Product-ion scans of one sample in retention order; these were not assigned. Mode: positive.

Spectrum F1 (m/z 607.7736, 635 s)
Peak	m/z	height %
1	117.091	72
2	175.135	100
3	203.094	59
4	232.117	60
5	233.177	61
6	249.066	31
7	331.215	32
8	371.244	37
9	380.250	51
10	380.748	35
11	389.256	59
12	409.267	33
13	438.297	48
14	447.299	56
15	467.312	34
16	505.340	76
17	604.754	34
18	605.421	43

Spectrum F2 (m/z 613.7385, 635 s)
Peak	m/z	height %
1	99.081	7
2	117.091	9
3	174.075	5
4	247.051	4
5	249.065	6
6	307.100	4
7	365.147	6
8	389.252	8
9	423.193	4
10	447.297	9
11	505.344	9
12	506.344	4
13	563.385	9
14	609.751	13
15	610.088	44
16	610.421	100
17	610.757	47
18	611.094	10

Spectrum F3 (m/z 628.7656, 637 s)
Peak	m/z	height %
1	117.091	2
2	175.138	2
3	189.007	2
4	203.091	2
5	209.031	1
6	233.112	2
7	307.107	2
8	317.177	11
9	355.073	2
10	505.345	2
11	621.419	2
12	625.334	2
13	625.516	3
14	626.426	3
15	626.516	4
16	628.766	100

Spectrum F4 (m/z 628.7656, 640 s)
Peak	m/z	height %
1	99.080	1
2	115.075	1
3	174.075	1
4	175.134	1
5	203.092	1
6	232.110	1
7	387.236	1
8	389.249	1
9	438.288	1
10	496.337	1
11	503.322	1
12	505.334	1
13	561.372	1
14	621.431	1
15	625.506	3
16	626.427	1
17	626.509	1
18	628.766	100

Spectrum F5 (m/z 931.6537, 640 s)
Peak	m/z	height %
1	99.079	1
2	115.075	1
3	117.089	1
4	157.125	1
5	175.131	1
6	448.299	1
7	505.341	1
8	563.383	1
9	564.384	1
10	621.425	1
11	622.431	1
12	679.452	1
13	737.510	1
14	795.549	1
15	853.579	1
16	854.590	1
17	929.638	1
18	931.654	100

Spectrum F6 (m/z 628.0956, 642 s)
Peak	m/z	height %
1	99.080	3
2	117.092	6
3	174.072	3
4	175.133	3
5	203.096	4
6	232.119	4
7	233.175	3
8	249.064	3
9	317.176	26
10	318.181	3
11	409.279	3
12	496.335	5
13	525.351	4
14	621.429	3
15	625.042	4
16	625.502	7
17	626.515	3
18	628.094	100

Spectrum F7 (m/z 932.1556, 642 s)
Peak	m/z	height %
1	99.082	1
2	117.090	1
3	157.102	1
4	175.135	1
5	337.110	1
6	505.339	1
7	563.374	1
8	621.436	1
9	679.461	1
10	737.511	1
11	795.551	1
12	930.647	19
13	932.157	100

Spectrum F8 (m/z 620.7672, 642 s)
Peak	m/z	height %
1	331.955	9
2	351.964	9
3	380.247	9
4	389.254	11
5	393.974	19
6	409.272	12
7	413.983	12
8	415.975	13
9	438.292	14
10	447.298	11
11	455.992	18
12	457.988	8
13	467.314	8
14	475.999	20
15	477.993	36
16	540.012	100
17	541.012	10
18	558.024	34

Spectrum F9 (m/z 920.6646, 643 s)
Peak	m/z	height %
1	117.091	91
2	157.122	34
3	175.133	79
4	186.124	46
5	233.177	43
6	389.255	54
7	447.299	83
8	505.340	67
9	563.379	75
10	621.422	63
11	679.466	74
12	737.506	48
13	795.549	55
14	853.597	46
15	911.640	37
16	916.630	40
17	917.131	100
18	917.634	65

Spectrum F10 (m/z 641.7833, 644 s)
Peak	m/z	height %
1	99.081	26
2	115.075	22
3	117.092	37
4	157.123	22
5	175.133	36
6	331.213	32
7	371.244	27
8	389.255	81
9	409.270	31
10	438.297	23
11	447.298	95
12	448.302	29
13	503.328	22
14	505.341	65
15	506.341	22
16	563.384	71
17	621.427	100
18	622.428	27

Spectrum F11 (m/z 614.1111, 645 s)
Peak	m/z	height %
1	87.045	46
2	99.081	17
3	108.087	100
4	115.076	45
5	117.092	73
6	137.108	24
7	157.122	61
8	166.128	20
9	175.133	78
10	233.176	27
11	291.220	14
12	331.211	20
13	389.256	54
14	447.298	61
15	448.304	14
16	505.339	45
17	563.382	55
18	603.415	13

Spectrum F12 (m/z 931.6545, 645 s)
Peak	m/z	height %
1	117.092	1
2	157.102	1
3	233.177	1
4	389.259	1
5	447.299	1
6	563.375	1
7	621.427	1
8	679.465	1
9	737.502	1
10	795.552	1
11	796.563	1
12	853.599	1
13	931.655	100

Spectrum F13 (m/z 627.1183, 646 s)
Peak	m/z	height %
1	87.045	42
2	117.091	49
3	155.079	27
4	174.072	25
5	175.133	39
6	232.115	26
7	261.136	20
8	389.254	32
9	409.270	27
10	438.292	33
11	447.299	37
12	467.313	21
13	496.334	24
14	505.337	33
15	525.359	21
16	621.424	43
17	624.037	100
18	625.047	22

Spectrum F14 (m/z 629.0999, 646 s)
Peak	m/z	height %
1	99.081	1
2	115.075	1
3	117.091	1
4	157.122	1
5	174.072	1
6	175.134	1
7	313.201	1
8	389.255	1
9	409.270	1
10	447.297	1
11	467.312	1
12	505.341	1
13	563.383	1
14	621.420	1
15	629.100	100

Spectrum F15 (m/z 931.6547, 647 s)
Peak	m/z	height %
1	389.257	1
2	447.299	1
3	505.339	1
4	563.381	1
5	621.427	1
6	679.462	1
7	737.505	1
8	795.554	1
9	931.654	100

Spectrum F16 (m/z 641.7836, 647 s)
Peak	m/z	height %
1	117.092	29
2	175.133	42
3	313.200	38
4	331.212	36
5	351.229	22
6	371.246	23
7	380.249	21
8	389.254	90
9	409.271	36
10	438.294	33
11	438.793	22
12	447.295	85
13	467.313	25
14	505.341	74
15	506.341	26
16	563.382	88
17	621.424	100
18	622.432	27

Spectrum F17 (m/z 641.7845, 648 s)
Peak	m/z	height %
1	117.091	52
2	157.103	25
3	175.133	31
4	313.202	23
5	331.211	48
6	371.244	23
7	380.250	22
8	389.254	84
9	390.257	21
10	409.270	44
11	438.293	36
12	447.296	100
13	448.303	24
14	467.312	21
15	505.340	75
16	563.382	71
17	621.426	87
18	622.426	31

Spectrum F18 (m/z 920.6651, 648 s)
Peak	m/z	height %
1	117.092	89
2	157.105	48
3	175.133	100
4	186.125	54
5	215.146	45
6	233.177	45
7	313.202	43
8	389.254	75
9	447.296	92
10	505.340	74
11	563.383	92
12	621.423	97
13	679.466	86
14	680.471	47
15	737.511	69
16	795.555	78
17	853.596	55
18	911.641	41

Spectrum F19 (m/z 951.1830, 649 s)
Peak	m/z	height %
1	99.081	44
2	117.091	100
3	157.104	45
4	157.123	61
5	175.133	94
6	186.125	96
7	215.146	57
8	233.176	64
9	389.254	88
10	447.298	98
11	505.339	82
12	563.382	83
13	621.424	66
14	679.469	96
15	737.515	75
16	795.553	73
17	853.596	48
18	911.638	43

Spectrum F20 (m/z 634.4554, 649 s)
Peak	m/z	height %
1	87.046	24
2	115.076	31
3	117.091	43
4	157.122	39
5	174.074	26
6	175.134	44
7	203.094	24
8	249.068	31
9	305.092	25
10	307.111	29
11	331.213	27
12	389.253	67
13	447.298	63
14	505.338	86
15	563.385	100
16	564.387	37
17	621.427	96
18	622.425	32

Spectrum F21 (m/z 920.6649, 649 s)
Peak	m/z	height %
1	115.076	37
2	117.091	100
3	157.105	33
4	157.123	49
5	175.134	55
6	186.125	49
7	233.177	37
8	331.212	37
9	389.254	67
10	447.297	83
11	505.339	82
12	563.380	81
13	621.427	67
14	679.467	63
15	737.511	72
16	738.518	35
17	795.554	62
18	853.599	37

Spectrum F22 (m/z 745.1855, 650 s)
Peak	m/z	height %
1	87.045	2
2	108.086	1
3	115.074	3
4	117.091	7
5	157.124	4
6	175.136	2
7	233.178	2
8	371.245	1
9	409.264	1
10	447.302	2
11	467.315	1
12	505.340	1
13	563.380	2
14	583.395	1
15	679.461	2
16	737.509	1
17	743.538	1
18	745.185	100

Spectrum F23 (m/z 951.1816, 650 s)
Peak	m/z	height %
1	99.081	42
2	117.091	100
3	157.104	52
4	157.121	46
5	175.134	61
6	186.125	83
7	215.145	41
8	233.175	57
9	389.254	80
10	447.298	65
11	505.340	64
12	563.385	73
13	621.425	82
14	679.468	84
15	737.511	71
16	795.553	69
17	796.553	38
18	853.595	43

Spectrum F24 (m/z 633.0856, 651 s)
Peak	m/z	height %
1	87.043	3
2	108.086	4
3	115.076	3
4	117.091	8
5	157.121	5
6	174.072	3
7	175.134	6
8	389.255	8
9	447.298	6
10	505.343	10
11	563.382	7
12	621.426	10
13	622.430	4
14	629.096	11
15	629.434	56
16	629.769	100
17	630.102	44
18	630.440	9

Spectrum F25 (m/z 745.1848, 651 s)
Peak	m/z	height %
1	59.052	1
2	81.033	1
3	87.044	2
4	99.081	2
5	108.086	3
6	115.076	1
7	117.091	8
8	157.124	3
9	175.134	5
10	233.177	3
11	331.210	2
12	389.250	1
13	447.297	3
14	505.340	2
15	621.421	2
16	679.476	1
17	737.510	3
18	745.185	100

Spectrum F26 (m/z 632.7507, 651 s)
Peak	m/z	height %
1	99.081	3
2	115.077	2
3	117.091	3
4	175.133	2
5	249.067	2
6	389.252	3
7	447.301	3
8	505.341	4
9	563.380	3
10	621.421	4
11	628.770	3
12	629.099	41
13	629.434	100
14	629.768	61
15	630.101	18
16	630.436	6
17	630.770	2

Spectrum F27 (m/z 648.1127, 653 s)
Peak	m/z	height %
1	99.081	3
2	115.074	2
3	117.093	1
4	175.133	2
5	203.095	2
6	232.114	2
7	249.066	1
8	337.106	40
9	338.110	5
10	380.250	1
11	389.256	2
12	447.298	2
13	467.305	2
14	503.324	2
15	505.336	1
16	621.426	1
17	628.760	1
18	648.112	100

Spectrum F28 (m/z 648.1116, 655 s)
Peak	m/z	height %
1	99.081	1
2	115.075	1
3	157.123	1
4	174.070	1
5	175.134	2
6	233.112	1
7	233.179	1
8	337.108	23
9	338.114	3
10	389.254	1
11	438.288	1
12	438.793	1
13	447.294	1
14	467.308	1
15	503.323	1
16	505.339	1
17	621.426	1
18	648.111	100

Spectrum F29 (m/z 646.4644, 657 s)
Peak	m/z	height %
1	99.080	13
2	115.076	15
3	117.091	27
4	175.134	12
5	232.118	13
6	233.110	12
7	261.132	12
8	331.213	15
9	337.107	100
10	389.252	20
11	438.291	30
12	447.295	21
13	467.321	13
14	467.812	14
15	505.332	12
16	525.361	18
17	563.386	18
18	621.420	31

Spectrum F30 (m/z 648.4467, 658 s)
Peak	m/z	height %
1	87.045	1
2	115.075	1
3	117.091	2
4	175.133	1
5	337.107	8
6	338.110	1
7	389.256	1
8	409.273	1
9	438.291	1
10	447.302	1
11	496.332	1
12	505.339	1
13	563.383	1
14	648.446	100

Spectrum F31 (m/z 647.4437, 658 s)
Peak	m/z	height %
1	87.045	5
2	117.091	6
3	174.073	4
4	175.132	7
5	313.200	4
6	337.107	29
7	338.113	4
8	380.248	4
9	389.254	6
10	438.290	5
11	447.297	6
12	467.312	5
13	496.336	4
14	496.833	5
15	505.342	4
16	563.384	4
17	621.429	6
18	647.440	100

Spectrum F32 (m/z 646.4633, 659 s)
Peak	m/z	height %
1	87.045	26
2	115.075	30
3	117.090	60
4	175.134	38
5	313.206	36
6	337.106	100
7	380.252	28
8	389.253	52
9	409.270	70
10	438.289	56
11	447.297	53
12	448.300	30
13	467.314	38
14	467.810	27
15	496.328	25
16	505.345	35
17	563.387	37
18	621.421	33

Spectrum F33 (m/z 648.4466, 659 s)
Peak	m/z	height %
1	115.076	1
2	117.090	1
3	175.134	1
4	337.107	4
5	338.112	1
6	380.249	1
7	389.250	1
8	409.269	1
9	438.293	1
10	447.299	1
11	467.315	1
12	505.339	1
13	563.383	1
14	621.428	1
15	648.447	100

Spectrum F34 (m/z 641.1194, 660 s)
Peak	m/z	height %
1	117.092	50
2	175.133	44
3	313.202	34
4	351.227	39
5	380.249	89
6	389.254	74
7	409.270	80
8	438.290	100
9	438.792	61
10	447.295	81
11	467.313	86
12	496.332	54
13	505.339	51
14	525.353	37
15	525.854	37
16	554.377	39
17	638.432	34
18	638.767	34

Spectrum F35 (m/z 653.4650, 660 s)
Peak	m/z	height %
1	99.081	6
2	115.075	9
3	117.092	21
4	157.122	10
5	175.135	12
6	233.178	7
7	331.210	6
8	337.107	100
9	338.112	22
10	389.253	13
11	447.296	18
12	505.338	15
13	561.365	6
14	563.384	15
15	621.426	17
16	622.423	5
17	649.785	5
18	650.116	8

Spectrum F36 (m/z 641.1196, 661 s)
Peak	m/z	height %
1	117.091	51
2	313.200	37
3	331.212	33
4	351.227	40
5	380.249	84
6	389.254	73
7	409.270	96
8	409.771	47
9	438.292	100
10	438.793	54
11	447.296	87
12	467.310	73
13	467.816	42
14	496.333	66
15	496.834	31
16	505.339	42
17	525.357	39
18	554.377	30

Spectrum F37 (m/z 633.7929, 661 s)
Peak	m/z	height %
1	87.045	32
2	99.080	36
3	108.086	76
4	115.076	31
5	117.091	100
6	137.107	38
7	157.122	22
8	166.129	25
9	175.134	54
10	233.178	28
11	331.212	23
12	371.246	17
13	389.253	53
14	447.296	56
15	448.305	17
16	505.338	42
17	563.380	50
18	621.423	38

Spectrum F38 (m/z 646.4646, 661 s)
Peak	m/z	height %
1	117.091	82
2	175.133	59
3	233.175	40
4	331.206	30
5	337.109	84
6	371.241	33
7	380.250	43
8	389.251	76
9	409.271	73
10	438.292	83
11	438.789	39
12	447.295	100
13	467.314	48
14	496.335	42
15	496.834	30
16	505.340	72
17	563.380	72
18	621.425	84

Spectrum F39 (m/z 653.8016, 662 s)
Peak	m/z	height %
1	87.044	9
2	99.081	10
3	108.087	12
4	115.076	10
5	117.092	21
6	175.133	25
7	233.177	8
8	249.062	10
9	331.211	11
10	337.106	100
11	338.111	17
12	389.253	17
13	447.300	24
14	505.340	27
15	563.385	21
16	564.388	11
17	621.424	31
18	622.434	8

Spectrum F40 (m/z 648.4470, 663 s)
Peak	m/z	height %
1	117.092	1
2	175.134	1
3	337.107	2
4	389.255	1
5	447.298	1
6	505.339	1
7	621.422	1
8	648.447	100

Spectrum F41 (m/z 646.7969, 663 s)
Peak	m/z	height %
1	117.091	44
2	175.133	32
3	233.176	20
4	331.211	22
5	337.107	100
6	380.248	33
7	389.253	52
8	409.271	31
9	409.771	21
10	438.292	47
11	447.296	51
12	467.315	27
13	496.333	19
14	496.834	23
15	505.338	50
16	525.354	30
17	563.379	35
18	621.424	51

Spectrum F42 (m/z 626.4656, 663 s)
Peak	m/z	height %
1	99.082	3
2	108.087	4
3	115.075	6
4	117.091	11
5	175.135	6
6	233.178	2
7	355.078	3
8	393.975	3
9	477.003	2
10	477.988	2
11	478.979	3
12	540.017	3
13	541.011	10
14	559.025	4
15	622.036	4
16	622.934	3
17	623.039	100
18	624.038	28

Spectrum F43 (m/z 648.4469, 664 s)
Peak	m/z	height %
1	117.091	1
2	337.107	2
3	389.254	1
4	438.293	1
5	447.294	1
6	621.427	1
7	648.447	100

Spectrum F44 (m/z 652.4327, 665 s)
Peak	m/z	height %
1	117.091	4
2	175.133	3
3	337.107	17
4	338.110	3
5	389.254	2
6	447.297	3
7	505.338	4
8	563.381	4
9	621.423	4
10	648.447	11
11	648.782	70
12	649.115	100
13	649.450	55
14	649.785	13
15	650.120	5

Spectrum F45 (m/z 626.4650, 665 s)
Peak	m/z	height %
1	87.044	5
2	99.082	5
3	108.086	5
4	115.076	7
5	117.091	15
6	157.122	5
7	175.135	6
8	355.069	4
9	394.977	6
10	395.975	5
11	476.998	3
12	477.990	5
13	478.997	5
14	541.014	15
15	542.019	3
16	622.932	3
17	623.037	100
18	624.040	28

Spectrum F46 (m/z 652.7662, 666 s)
Peak	m/z	height %
1	99.080	5
2	117.090	8
3	175.134	7
4	337.107	56
5	338.110	13
6	389.253	6
7	447.301	8
8	505.337	8
9	563.381	7
10	564.388	4
11	621.422	11
12	648.448	8
13	648.780	20
14	649.116	98
15	649.450	100
16	649.784	38
17	650.119	9
18	652.773	11

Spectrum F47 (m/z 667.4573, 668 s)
Peak	m/z	height %
1	115.075	1
2	174.074	2
3	175.132	2
4	203.097	1
5	233.112	1
6	261.136	2
7	359.030	1
8	365.139	2
9	467.304	2
10	505.333	2
11	563.374	1
12	648.117	11
13	648.445	12
14	648.782	7
15	649.119	3
16	664.470	2
17	665.561	1
18	667.459	100

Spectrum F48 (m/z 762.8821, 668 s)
Peak	m/z	height %
1	117.090	49
2	186.127	37
3	380.253	42
4	389.251	42
5	409.269	73
6	438.294	100
7	438.795	63
8	447.297	45
9	467.316	85
10	496.338	72
11	525.359	41
12	525.858	35
13	563.375	34
14	583.398	40
15	648.442	37
16	648.784	37
17	679.471	56
18	737.513	51

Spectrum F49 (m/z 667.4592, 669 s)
Peak	m/z	height %
1	175.131	1
2	255.158	1
3	325.195	1
4	365.140	1
5	389.253	1
6	409.268	1
7	445.273	1
8	496.836	1
9	505.342	1
10	612.413	1
11	621.424	1
12	648.112	5
13	648.451	5
14	648.782	3
15	649.110	1
16	664.472	1
17	665.505	1
18	667.459	100

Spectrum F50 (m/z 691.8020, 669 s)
Peak	m/z	height %
1	232.126	3
2	273.168	3
3	337.110	3
4	648.118	5
5	648.441	5
6	667.463	4
7	667.788	5
8	668.134	3
9	689.539	3
10	691.801	100

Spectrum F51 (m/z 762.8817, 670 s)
Peak	m/z	height %
1	117.091	64
2	175.134	44
3	409.271	57
4	438.293	100
5	438.792	45
6	447.303	39
7	448.302	37
8	467.317	41
9	496.332	88
10	525.358	58
11	525.860	50
12	554.375	46
13	583.900	38
14	621.427	44
15	648.113	39
16	679.461	59
17	737.506	51
18	760.195	42

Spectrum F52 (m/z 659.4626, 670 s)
Peak	m/z	height %
1	115.075	15
2	117.092	21
3	317.175	15
4	351.227	21
5	380.251	21
6	389.257	26
7	408.259	18
8	409.271	20
9	437.285	20
10	438.295	29
11	447.297	37
12	467.310	19
13	496.335	17
14	505.341	28
15	563.379	32
16	621.426	26
17	657.443	95
18	657.780	100

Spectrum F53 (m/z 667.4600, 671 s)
Peak	m/z	height %
1	325.199	1
2	648.117	2
3	648.451	3
4	648.782	2
5	649.115	1
6	664.472	1
7	667.460	100

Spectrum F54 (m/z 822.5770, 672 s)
Peak	m/z	height %
1	337.105	2
2	365.140	1
3	380.251	1
4	438.286	1
5	467.814	2
6	487.329	1
7	496.335	2
8	554.374	1
9	641.447	1
10	648.108	2
11	764.200	26
12	764.537	28
13	764.869	23
14	765.204	10
15	765.541	4
16	765.865	2
17	820.639	7
18	822.576	100

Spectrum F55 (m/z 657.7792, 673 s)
Peak	m/z	height %
1	115.076	14
2	117.092	15
3	331.210	14
4	380.249	19
5	387.239	17
6	389.254	21
7	408.262	11
8	409.272	25
9	409.772	12
10	438.292	29
11	438.790	12
12	447.299	18
13	467.312	28
14	467.817	11
15	496.335	18
16	505.339	11
17	525.856	11
18	657.778	100

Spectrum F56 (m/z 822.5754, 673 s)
Peak	m/z	height %
1	438.293	1
2	438.795	1
3	467.305	2
4	667.458	2
5	667.796	2
6	668.465	1
7	764.201	25
8	764.536	38
9	764.869	25
10	765.205	13
11	765.536	5
12	766.202	1
13	820.648	2
14	822.576	100

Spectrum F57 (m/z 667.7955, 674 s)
Peak	m/z	height %
1	666.788	19
2	667.123	20
3	667.460	96
4	667.795	100
5	668.018	1
6	668.130	61

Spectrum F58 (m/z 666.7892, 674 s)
Peak	m/z	height %
1	115.076	1
2	313.203	1
3	351.224	1
4	365.136	1
5	380.251	1
6	389.256	2
7	409.269	2
8	447.296	3
9	467.312	1
10	467.811	1
11	496.334	1
12	496.842	1
13	505.338	1
14	525.353	1
15	648.111	2
16	648.444	2
17	666.789	100

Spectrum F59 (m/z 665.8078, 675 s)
Peak	m/z	height %
1	117.092	45
2	331.215	35
3	371.250	31
4	380.242	52
5	389.254	76
6	409.269	51
7	438.295	69
8	447.297	100
9	467.311	79
10	505.344	58
11	525.357	40
12	563.384	42
13	621.422	72
14	622.427	31
15	648.110	35
16	662.456	32
17	663.472	54

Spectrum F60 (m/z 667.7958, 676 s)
Peak	m/z	height %
1	666.789	10
2	667.122	11
3	667.460	93
4	667.795	100
5	668.130	60

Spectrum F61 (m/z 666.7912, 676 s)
Peak	m/z	height %
1	117.091	2
2	371.246	2
3	380.248	2
4	389.255	4
5	409.271	4
6	438.287	3
7	438.795	2
8	447.298	5
9	448.298	2
10	467.316	3
11	467.811	2
12	496.337	3
13	505.337	2
14	525.359	2
15	563.385	2
16	621.427	3
17	663.471	2
18	666.789	100

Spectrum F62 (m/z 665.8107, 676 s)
Peak	m/z	height %
1	117.090	35
2	186.125	37
3	351.226	42
4	389.254	50
5	409.274	61
6	409.774	38
7	438.290	100
8	447.298	60
9	467.314	52
10	496.343	47
11	505.344	95
12	525.357	59
13	563.390	39
14	621.428	81
15	622.426	35
16	663.471	72

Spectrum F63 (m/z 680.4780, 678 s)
Peak	m/z	height %
1	117.090	17
2	175.134	20
3	331.211	15
4	337.108	45
5	365.139	100
6	366.142	24
7	380.252	14
8	389.255	21
9	409.272	28
10	438.293	17
11	447.298	32
12	467.312	19
13	496.836	10
14	505.339	23
15	563.386	23
16	621.425	34
17	622.429	13
18	680.471	22

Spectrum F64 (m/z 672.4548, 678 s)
Peak	m/z	height %
1	108.086	4
2	117.090	9
3	175.135	6
4	331.209	3
5	389.254	4
6	505.336	7
7	563.375	5
8	621.421	6
9	648.105	3
10	648.450	5
11	667.791	4
12	668.126	8
13	668.461	21
14	668.799	100
15	669.133	85
16	669.467	40
17	669.797	6
18	672.456	40

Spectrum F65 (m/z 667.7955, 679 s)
Peak	m/z	height %
1	666.789	2
2	667.123	2
3	667.461	89
4	667.796	100
5	668.130	62

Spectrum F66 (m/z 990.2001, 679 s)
Peak	m/z	height %
1	505.328	1
2	667.457	2
3	667.794	1
4	668.134	1
5	679.460	1
6	764.193	1
7	764.528	1
8	854.587	1
9	987.222	1
10	988.696	2
11	990.199	100

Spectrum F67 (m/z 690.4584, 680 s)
Peak	m/z	height %
1	667.127	2
2	667.461	74
3	667.796	100
4	668.130	58
5	668.466	23
6	668.797	8
7	669.124	3
8	686.806	5
9	687.138	9
10	687.477	4
11	687.804	2

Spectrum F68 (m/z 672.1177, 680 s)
Peak	m/z	height %
1	117.091	2
2	667.461	3
3	667.794	7
4	668.129	21
5	668.463	98
6	668.798	100
7	669.132	41
8	669.469	10
9	669.802	3
10	672.120	10

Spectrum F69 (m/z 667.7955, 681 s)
Peak	m/z	height %
1	666.785	1
2	667.122	1
3	667.461	89
4	667.796	100
5	668.130	61

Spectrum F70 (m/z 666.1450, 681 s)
Peak	m/z	height %
1	117.092	46
2	313.201	43
3	371.242	37
4	380.247	38
5	389.253	100
6	409.269	68
7	409.772	35
8	438.291	90
9	438.797	35
10	447.298	91
11	467.313	74
12	496.332	54
13	496.833	42
14	505.341	78
15	525.353	48
16	563.386	62
17	621.424	84
18	663.475	49

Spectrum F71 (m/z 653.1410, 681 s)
Peak	m/z	height %
1	81.030	6
2	87.045	7
3	99.081	8
4	108.086	22
5	115.075	10
6	117.091	16
7	137.107	10
8	157.122	10
9	175.134	13
10	233.175	8
11	337.106	100
12	338.109	25
13	389.254	15
14	447.295	16
15	505.339	14
16	563.379	9
17	621.427	12
18	651.452	13

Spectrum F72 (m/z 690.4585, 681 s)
Peak	m/z	height %
1	667.460	75
2	667.796	100
3	668.129	60
4	668.464	28
5	668.797	9
6	669.133	4
7	686.811	7
8	687.139	10
9	687.474	11
10	687.809	2

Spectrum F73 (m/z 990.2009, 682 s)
Peak	m/z	height %
1	667.464	1
2	667.788	1
3	668.134	2
4	679.462	1
5	764.199	1
6	764.542	1
7	988.617	1
8	988.698	2
9	990.199	100

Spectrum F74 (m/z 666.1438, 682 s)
Peak	m/z	height %
1	175.134	41
2	186.125	36
3	351.226	37
4	380.249	64
5	389.256	62
6	409.271	93
7	438.293	91
8	438.787	46
9	447.297	95
10	467.314	95
11	496.331	76
12	505.336	63
13	525.353	56
14	554.371	37
15	563.385	62
16	621.424	100
17	663.470	71

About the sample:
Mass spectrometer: maXis
Study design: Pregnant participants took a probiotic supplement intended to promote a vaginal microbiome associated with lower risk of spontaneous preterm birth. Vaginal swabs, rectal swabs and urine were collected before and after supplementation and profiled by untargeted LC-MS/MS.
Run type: blank
Method: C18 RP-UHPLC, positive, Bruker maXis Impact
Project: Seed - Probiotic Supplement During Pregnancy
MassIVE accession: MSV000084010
